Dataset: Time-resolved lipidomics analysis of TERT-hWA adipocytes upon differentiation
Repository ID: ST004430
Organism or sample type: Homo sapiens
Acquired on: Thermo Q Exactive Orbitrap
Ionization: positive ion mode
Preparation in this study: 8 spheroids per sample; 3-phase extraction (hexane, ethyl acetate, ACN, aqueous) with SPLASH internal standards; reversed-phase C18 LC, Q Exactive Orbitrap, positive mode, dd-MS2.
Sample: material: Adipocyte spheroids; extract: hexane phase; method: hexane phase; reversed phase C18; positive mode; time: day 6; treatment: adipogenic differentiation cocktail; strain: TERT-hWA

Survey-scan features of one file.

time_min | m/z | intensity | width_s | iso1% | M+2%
5.28 | 659.9837 | 4.3e4 | 48 | - | -
5.28 | 406.2439 | 3.7e4 | 38 | - | -
5.28 | 323.1896 | 3.1e4 | 24 | - | -
5.28 | 414.8682 | 3.0e4 | 27 | - | -
5.28 | 276.1808 | 2.6e4 | 32 | - | -
5.32 | 656.2265 | 2.0e5 | 16 | 53 | 32
5.32 | 379.2821 | 5.9e4 | 73 | - | -
5.32 | 637.9706 | 5.8e4 | 54 | - | -
5.32 | 348.3107 | 5.0e4 | 83 | - | -
5.32 | 332.8401 | 4.5e4 | 321 | - | -
5.32 | 505.3900 | 3.3e4 | 24 | - | -
5.32 | 834.7647 | 2.7e4 | 19 | - | -
5.37 | 568.4786 | 9.1e4 | 11 | - | -
5.37 | 269.0746 | 6.0e4 | 514 | - | -
5.37 | 615.9572 | 5.5e4 | 51 | - | -
5.37 | 496.8269 | 3.9e4 | 86 | - | -
5.37 | 373.0696 | 3.6e4 | 91 | - | -
5.37 | 392.2663 | 3.4e4 | 86 | - | -
5.41 | 593.4425 | 7.9e4 | 35 | - | -
5.41 | 659.4823 | 5.6e4 | 46 | - | -
5.41 | 370.1287 | 4.1e4 | 99 | - | -
5.46 | 310.3107 | 1.9e5 | 14 | - | -
5.46 | 659.4499 | 7.9e4 | 22 | - | -
5.46 | 654.4940 | 5.1e4 | 19 | - | -
5.46 | 352.2330 | 3.9e4 | 35 | - | -
5.46 | 304.1756 | 3.5e4 | 24 | - | -
5.46 | 309.2041 | 3.1e4 | 86 | - | -
5.50 | 524.4524 | 1.4e5 | 11 | - | -
5.50 | 413.3038 | 1.4e5 | 16 | - | -
5.50 | 328.3210 | 1.1e5 | 35 | - | -
5.50 | 571.4290 | 7.9e4 | 32 | 84 | -
5.50 | 400.8280 | 6.9e4 | 1006 | - | -
5.50 | 464.3945 | 4.2e4 | 32 | - | -
5.50 | 549.9184 | 4.1e4 | 27 | - | -
5.50 | 740.7647 | 3.7e4 | 32 | - | -
5.50 | 293.2880 | 2.9e4 | 24 | - | -
5.55 | 484.8011 | 6.0e4 | 487 | - | -
5.55 | 299.1469 | 3.8e4 | 27 | - | -
5.55 | 393.3772 | 3.3e4 | 27 | - | -
5.55 | 334.1859 | 3.1e4 | 16 | - | -
5.59 | 375.3471 | 7.8e4 | 22 | - | -
5.59 | 606.7878 | 4.6e4 | 393 | - | -
5.59 | 436.3828 | 4.3e4 | 22 | - | -
5.59 | 427.2457 | 2.9e4 | 30 | - | -
5.64 | 358.2508 | 2.2e5 | 487 | - | -
5.64 | 358.8543 | 1.5e5 | 525 | - | -
5.64 | 819.5167 | 1.2e5 | 11 | - | -
5.64 | 480.4261 | 1.2e5 | 13 | - | -
5.64 | 798.5886 | 9.9e4 | 11 | - | -
5.64 | 473.3234 | 9.3e4 | 40 | - | -
5.64 | 478.3532 | 9.1e4 | 54 | - | -
5.64 | 871.5618 | 8.0e4 | 38 | - | -
5.64 | 261.1486 | 7.7e4 | 35 | - | -
5.64 | 524.3946 | 5.8e4 | 27 | - | -
5.64 | 527.4033 | 5.5e4 | 48 | - | -
5.64 | 481.2551 | 5.1e4 | 16 | - | -
5.64 | 364.3061 | 5.0e4 | 35 | - | -
5.68 | 450.3581 | 2.6e5 | 57 | 23 | -
5.68 | 391.2581 | 2.0e5 | 30 | - | -
5.68 | 436.3114 | 1.6e5 | 30 | - | -
5.68 | 436.3177 | 1.5e5 | 22 | - | -
5.68 | 479.3928 | 1.4e5 | 16 | - | -
5.68 | 563.3701 | 1.2e5 | 51 | - | -
5.68 | 413.2379 | 1.1e5 | 49 | - | -
5.68 | 549.4167 | 6.7e4 | 41 | - | -
5.68 | 449.3384 | 5.1e4 | 22 | - | -
5.68 | 334.8371 | 4.5e4 | 177 | - | -
5.68 | 268.1544 | 4.2e4 | 32 | - | -
5.68 | 420.2603 | 4.0e4 | 41 | - | -
5.68 | 688.7624 | 3.2e4 | 51 | - | -
5.73 | 436.3997 | 1.8e5 | 16 | - | -
5.73 | 331.2257 | 1.0e5 | 24 | - | -
5.73 | 418.8102 | 4.2e4 | 232 | - | -
5.73 | 302.2327 | 3.9e4 | 46 | - | -
5.77 | 546.4077 | 1.1e5 | 51 | - | -
5.77 | 362.3266 | 7.2e4 | 81 | - | -
5.77 | 255.1957 | 6.3e4 | 351 | - | -
5.77 | 350.8224 | 5.0e4 | 294 | - | -
5.77 | 298.3107 | 4.7e4 | 59 | - | -
5.77 | 390.2493 | 4.3e4 | 316 | - | -
5.77 | 316.2486 | 4.2e4 | 219 | - | -
5.77 | 253.1427 | 3.8e4 | 30 | - | -
5.82 | 426.8421 | 1.4e5 | 565 | - | -
5.82 | 478.3359 | 1.2e5 | 56 | - | -
5.82 | 494.8300 | 1.2e5 | 669 | - | -
5.82 | 811.6068 | 1.0e5 | 8 | - | -
5.82 | 441.3360 | 9.0e4 | 13 | - | -
5.82 | 424.8976 | 5.9e4 | 420 | - | -
5.82 | 376.3423 | 4.5e4 | 51 | - | -
5.82 | 377.3266 | 4.2e4 | 41 | - | -
5.82 | 486.7975 | 3.9e4 | 156 | - | -
5.82 | 557.4457 | 3.5e4 | 67 | - | -
5.82 | 281.1653 | 3.4e4 | 27 | - | -
5.86 | 567.3217 | 1.5e5 | 59 | 39 | -
5.86 | 519.3607 | 1.4e5 | 56 | 35 | -
5.86 | 415.1864 | 5.9e4 | 396 | - | -
5.86 | 766.7790 | 5.2e4 | 348 | - | -
5.86 | 552.7889 | 5.1e4 | 383 | - | -
5.86 | 428.8390 | 4.8e4 | 388 | - | -
5.86 | 286.2744 | 4.1e4 | 297 | - | -
5.91 | 583.2957 | 4.8e4 | 49 | - | -
5.95 | 506.3675 | 2.0e5 | 56 | 22 | -
5.95 | 420.3687 | 1.0e5 | 65 | - | -
5.95 | 427.2825 | 8.1e4 | 24 | - | -
5.95 | 436.3178 | 6.1e4 | 13 | - | -
5.95 | 1131.6191 | 5.5e4 | 11 | - | -
5.95 | 620.7762 | 4.2e4 | 356 | - | -
5.95 | 392.2667 | 3.9e4 | 13 | - | -
5.95 | 502.4105 | 3.7e4 | 37 | - | -
6.00 | 513.4173 | 8.0e4 | 30 | - | -
6.00 | 491.3492 | 4.3e4 | 35 | - | -
6.00 | 300.2536 | 4.2e4 | 27 | - | -
6.00 | 495.8342 | 4.0e4 | 388 | - | -
6.00 | 332.9159 | 3.0e4 | 40 | - | -
6.05 | 518.3764 | 8.6e4 | 51 | 34 | -
6.05 | 532.3923 | 8.4e4 | 54 | - | -
6.05 | 522.3116 | 7.3e4 | 54 | - | -
6.05 | 504.3217 | 3.2e4 | 21 | - | -
6.05 | 252.1813 | 3.0e4 | 67 | - | -
6.05 | 323.1902 | 2.7e4 | 24 | - | -
6.09 | 497.2587 | 1.9e5 | 51 | - | -
6.09 | 371.1014 | 5.6e4 | 78 | - | -
6.09 | 331.3209 | 5.2e4 | 30 | - | -
6.09 | 506.2102 | 4.0e4 | 24 | - | -
6.13 | 560.4234 | 2.2e5 | 54 | 37 | -
6.13 | 490.3454 | 9.9e4 | 51 | - | -
6.13 | 955.5704 | 7.4e4 | 11 | - | -
6.13 | 478.4104 | 6.7e4 | 59 | - | -
6.13 | 906.8269 | 3.2e4 | 19 | - | -
6.18 | 574.3900 | 2.0e5 | 11 | - | -
6.18 | 674.7747 | 3.9e4 | 89 | - | -
6.18 | 337.2349 | 3.3e4 | 29 | - | -
6.22 | 730.2456 | 1.5e5 | 13 | 63 | 48
6.22 | 498.2618 | 6.1e4 | 54 | - | -
6.22 | 406.2442 | 3.6e4 | 24 | - | -
6.22 | 290.1601 | 2.9e4 | 43 | - | -
6.22 | 365.3455 | 2.7e4 | 11 | - | -
6.27 | 962.6358 | 1.6e5 | 19 | 60 | 23
6.27 | 831.5755 | 7.6e4 | 51 | 55 | -
6.27 | 990.6677 | 6.5e4 | 16 | - | -
6.27 | 313.2356 | 2.8e4 | 24 | - | -
6.27 | 564.8151 | 2.8e4 | 24 | - | -
6.31 | 368.4255 | 2.5e5 | 53 | 28 | -
6.31 | 983.5657 | 2.4e5 | 19 | 61 | 27
6.31 | 967.5917 | 1.3e5 | 19 | 62 | -
6.31 | 348.9905 | 3.7e4 | 75 | - | -
6.31 | 323.1469 | 3.2e4 | 37 | - | -
6.31 | 434.3849 | 3.0e4 | 16 | - | -
6.36 | 476.3528 | 1.8e5 | 11 | - | -
6.36 | 307.8571 | 3.2e4 | 13 | - | -
6.36 | 326.2542 | 3.0e4 | 42 | - | -
6.40 | 661.4661 | 9.1e4 | 29 | 44 | -
6.40 | 687.4816 | 7.8e4 | 37 | - | -
6.40 | 521.2698 | 7.1e4 | 11 | - | -
6.40 | 682.5260 | 6.9e4 | 27 | - | -
6.40 | 468.8156 | 6.6e4 | 396 | - | -
6.40 | 622.3902 | 4.8e4 | 11 | - | -
6.40 | 482.3247 | 4.6e4 | 43 | - | -
6.40 | 710.5577 | 3.7e4 | 19 | - | -
6.40 | 536.4525 | 3.2e4 | 19 | - | -
6.45 | 656.5108 | 6.9e4 | 21 | - | -
6.53 | 324.3265 | 1.9e5 | 11 | - | -
6.53 | 345.3367 | 6.1e4 | 27 | - | -
6.53 | 399.3475 | 5.0e4 | 42 | - | -
6.53 | 596.5103 | 4.9e4 | 11 | - | -
6.53 | 276.1810 | 3.1e4 | 37 | - | -
6.53 | 300.2538 | 3.0e4 | 21 | - | -
6.58 | 466.3807 | 1.1e5 | 48 | - | -
6.58 | 462.1469 | 3.7e4 | 86 | - | -
6.58 | 906.8274 | 3.2e4 | 21 | - | -
6.58 | 820.7790 | 3.0e4 | 32 | - | -
6.58 | 272.9449 | 2.9e4 | 29 | - | -
6.62 | 472.3192 | 2.7e5 | 8 | 38 | -
6.62 | 590.4339 | 2.3e5 | 11 | - | -
6.62 | 369.2430 | 2.0e5 | 11 | - | -
6.62 | 576.4186 | 1.9e5 | 11 | - | -
6.62 | 368.8720 | 3.9e4 | 11 | - | -
6.67 | 277.2164 | 7.6e4 | 11 | - | -
6.67 | 276.8787 | 5.2e4 | 484 | - | -
6.67 | 476.3736 | 3.6e4 | 19 | - | -
6.67 | 453.2993 | 3.5e4 | 13 | - | -
6.67 | 688.7636 | 3.4e4 | 45 | - | -
6.67 | 352.1032 | 3.3e4 | 40 | - | -
6.67 | 535.3985 | 3.2e4 | 16 | - | -
6.67 | 302.2329 | 3.1e4 | 32 | - | -
6.67 | 309.2839 | 2.7e4 | 16 | - | -
6.71 | 606.4165 | 2.0e5 | 8 | 38 | -
6.71 | 589.3897 | 1.7e5 | 11 | - | -
6.71 | 611.3717 | 1.5e5 | 8 | - | -
6.71 | 442.3898 | 1.2e5 | 11 | - | -
6.71 | 552.4839 | 6.6e4 | 16 | - | -
6.71 | 253.1426 | 3.4e4 | 27 | - | -
6.71 | 327.1784 | 3.0e4 | 27 | - | -
6.71 | 259.2057 | 2.8e4 | 19 | - | -
6.76 | 404.3315 | 1.5e5 | 11 | - | -
6.76 | 350.9874 | 3.6e4 | 56 | - | -
6.76 | 421.8893 | 3.2e4 | 19 | - | -
6.84 | 508.4578 | 9.5e4 | 16 | - | -
6.84 | 334.2227 | 6.5e4 | 292 | - | -
6.84 | 318.2279 | 5.5e4 | 396 | - | -
